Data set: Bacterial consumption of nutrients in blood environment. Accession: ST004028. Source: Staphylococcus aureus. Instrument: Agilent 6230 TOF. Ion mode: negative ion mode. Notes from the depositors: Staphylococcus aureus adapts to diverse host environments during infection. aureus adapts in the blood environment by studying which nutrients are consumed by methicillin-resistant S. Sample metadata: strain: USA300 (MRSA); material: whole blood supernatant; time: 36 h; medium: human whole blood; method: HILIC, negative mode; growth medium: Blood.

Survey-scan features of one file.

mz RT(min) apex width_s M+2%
240.937 3.93 2.0e4 38 -
236.920 3.93 1.6e4 28 -
270.920 3.93 1.4e4 54 -
374.882 3.93 1.0e4 46 -
116.927 3.93 8.7e3 72 -
243.034 3.93 7.6e3 9 -
373.902 3.93 7.4e3 45 -
260.030 3.93 6.4e3 6 -
225.946 3.93 6.4e3 16 -
539.137 3.95 1.5e4 16 43
121.943 3.95 1.1e4 46 -
264.971 3.95 9.0e3 19 -
104.954 3.95 9.0e3 79 -
549.165 3.95 6.8e3 11 -
601.138 3.95 6.2e3 17 -
117.018 3.95 6.2e3 65 -
180.964 3.96 1.9e4 26 -
242.048 3.96 1.6e4 6 -
193.939 3.96 9.9e3 69 -
372.900 3.98 3.0e4 24 -
571.496 3.98 2.0e4 78 -
840.531 3.98 1.8e4 16 -
240.098 3.98 1.5e4 83 -
305.056 3.98 1.3e4 16 -
902.528 3.98 1.2e4 17 -
332.075 3.98 1.1e4 14 -
173.006 3.98 7.4e3 7 -
600.526 3.98 6.2e3 55 -
850.558 4.00 3.0e4 17 -
218.960 4.00 8.5e3 27 -
286.938 4.00 7.9e3 8 -
307.058 4.00 7.4e3 14 -
369.118 4.00 6.8e3 8 -
257.925 4.00 6.7e3 13 -
242.090 4.01 7.8e3 23 -
358.878 4.01 7.6e3 14 -
258.915 4.03 3.3e4 73 -
842.540 4.03 1.5e4 20 -
254.940 4.03 1.5e4 7 -
337.917 4.03 7.3e3 11 -
393.100 4.03 7.1e3 13 -
1023.470 4.03 6.8e3 13 -
188.999 4.03 6.6e3 17 -
162.838 4.05 2.9e4 60 -
119.946 4.05 2.8e4 62 -
852.572 4.05 2.3e4 21 -
197.958 4.05 2.2e4 6 -
199.804 4.05 1.6e4 89 -
824.545 4.05 1.2e4 14 -
368.903 4.05 1.1e4 25 -
216.023 4.05 9.3e3 28 -
918.545 4.05 9.1e3 18 -
232.939 4.05 8.3e3 8 -
280.973 4.05 7.2e3 33 -
904.544 4.05 7.2e3 23 -
183.006 4.05 6.8e3 9 -
920.558 4.05 6.7e3 19 -
209.936 4.05 6.5e3 25 -
195.810 4.06 2.7e4 91 -
334.919 4.06 1.1e4 6 -
221.903 4.06 8.0e3 8 -
309.031 4.06 7.4e3 12 -
224.533 4.06 6.9e3 13 -
814.516 4.06 6.6e3 15 -
487.140 4.06 6.5e3 59 -
222.048 4.08 2.8e4 50 -
195.935 4.08 1.8e4 76 -
270.936 4.08 1.3e4 8 -
1021.631 4.08 1.1e4 14 -
553.151 4.08 8.3e3 5 -
910.527 4.08 6.4e3 22 -
256.929 4.10 3.0e4 8 -
258.022 4.10 1.9e4 13 -
160.961 4.10 1.7e4 65 -
285.040 4.10 1.5e4 14 -
278.114 4.10 1.5e4 26 -
338.903 4.10 1.4e4 18 -
843.546 4.10 1.3e4 23 -
853.576 4.10 1.1e4 21 -
224.045 4.10 1.1e4 26 -
243.031 4.10 9.2e3 11 -
260.019 4.10 8.3e3 7 -
277.070 4.10 7.6e3 14 -
976.510 4.10 6.7e3 14 -
300.917 4.10 6.6e3 16 -
120.037 4.10 6.2e3 76 -
391.102 4.11 1.8e4 17 -
164.835 4.11 1.1e4 56 -
962.529 4.11 1.0e4 18 -
218.919 4.11 6.6e3 37 -
884.517 4.13 1.5e4 15 -
285.937 4.13 9.1e3 24 -
375.186 4.13 8.5e3 30 -
952.505 4.13 7.1e3 23 -
259.040 4.13 6.3e3 8 -
282.986 4.15 3.1e4 21 -
894.546 4.15 2.5e4 17 -
878.532 4.15 2.5e4 16 -
284.965 4.15 1.6e4 25 -
325.116 4.15 1.2e4 8 -
252.018 4.15 9.5e3 22 -
936.493 4.15 8.8e3 17 -
946.519 4.15 7.9e3 20 -
223.044 4.15 6.9e3 11 -
360.990 4.16 1.5e4 14 -
186.002 4.16 1.3e4 44 -
323.077 4.16 1.1e4 10 -
148.969 4.16 9.8e3 50 -
264.968 4.16 8.2e3 14 -
1035.832 4.16 7.0e3 7 -
349.161 4.16 6.4e3 7 -
204.974 4.18 1.2e4 19 -
334.924 4.18 1.1e4 13 -
1037.998 4.18 9.3e3 36 -
885.521 4.18 7.8e3 18 -
289.137 4.18 7.6e3 8 -
143.980 4.20 2.9e4 95 -
818.536 4.20 2.8e4 21 -
338.908 4.20 1.1e4 9 -
362.959 4.20 6.6e3 11 -
874.489 4.20 6.2e3 15 -
275.938 4.21 2.3e4 10 -
348.168 4.21 2.0e4 25 -
1094.473 4.21 1.7e4 12 34
89.024 4.21 1.5e4 74 -
364.163 4.21 1.5e4 17 -
854.583 4.21 1.4e4 13 -
368.912 4.21 1.3e4 12 -
230.005 4.21 1.1e4 8 -
391.179 4.21 1.1e4 18 -
800.543 4.21 9.6e3 18 -
886.526 4.21 9.3e3 29 -
350.162 4.21 9.1e3 19 -
489.126 4.21 7.8e3 86 -
1138.436 4.21 7.1e3 10 -
350.900 4.21 7.1e3 11 -
302.066 4.21 6.9e3 9 -
471.138 4.21 6.5e3 29 -
328.186 4.23 1.6e4 11 -
1116.455 4.23 1.1e4 11 -
174.967 4.23 9.0e3 19 -
353.916 4.23 7.7e3 15 -
257.043 4.23 6.9e3 25 -
896.559 4.25 1.3e4 24 -
1022.489 4.25 9.8e3 36 -
315.063 4.25 6.5e3 9 -
136.879 4.26 1.5e4 8 -
206.961 4.26 1.1e4 23 -
820.547 4.26 1.0e4 32 -
437.009 4.26 1.0e4 8 -
880.548 4.26 1.0e4 23 -
217.024 4.26 9.9e3 19 -
458.991 4.26 8.4e3 10 -
207.009 4.26 7.7e3 18 -
480.973 4.26 7.3e3 9 -
442.225 4.26 7.0e3 13 -
158.988 4.28 2.2e4 182 -
190.069 4.28 1.7e4 18 -
358.196 4.28 1.3e4 9 -
362.963 4.30 7.3e3 4 -
205.032 4.30 7.0e3 32 -
819.542 4.31 1.4e4 28 -
236.018 4.31 1.1e4 7 -
830.583 4.31 8.5e3 37 -
855.575 4.33 8.9e3 28 -
329.962 4.33 8.8e3 38 -
162.960 4.33 7.9e3 10 -
299.061 4.33 7.9e3 8 -
137.030 4.33 7.7e3 8 -
318.113 4.33 6.7e3 11 -
242.937 4.33 6.5e3 16 -
159.064 4.35 9.5e3 52 -
264.971 4.35 8.7e3 21 -
224.048 4.35 7.8e3 8 -
129.976 4.36 8.4e3 57 -
294.081 4.36 6.4e3 19 -
922.535 4.36 6.3e3 16 -
293.923 4.38 2.4e4 9 -
854.561 4.38 1.6e4 27 -
728.210 4.38 1.5e4 11 -
847.192 4.38 1.5e4 13 -
831.177 4.38 1.1e4 13 -
187.008 4.38 8.8e3 25 -
853.156 4.38 7.7e3 12 -
883.146 4.38 6.6e3 13 -
209.989 4.40 2.4e4 10 -
759.148 4.40 1.3e4 13 -
821.148 4.40 1.0e4 13 -
837.164 4.40 1.0e4 13 -
761.147 4.40 8.4e3 13 -
488.237 4.40 7.3e3 19 -
769.177 4.41 2.3e4 13 44
860.518 4.41 1.1e4 23 -
289.137 4.41 8.5e3 14 -
302.924 4.41 7.6e3 5 -
295.045 4.43 2.3e4 6 -
938.529 4.43 1.0e4 24 -
855.560 4.43 8.4e3 10 -
279.075 4.43 7.9e3 9 -
342.996 4.43 7.0e3 14 -
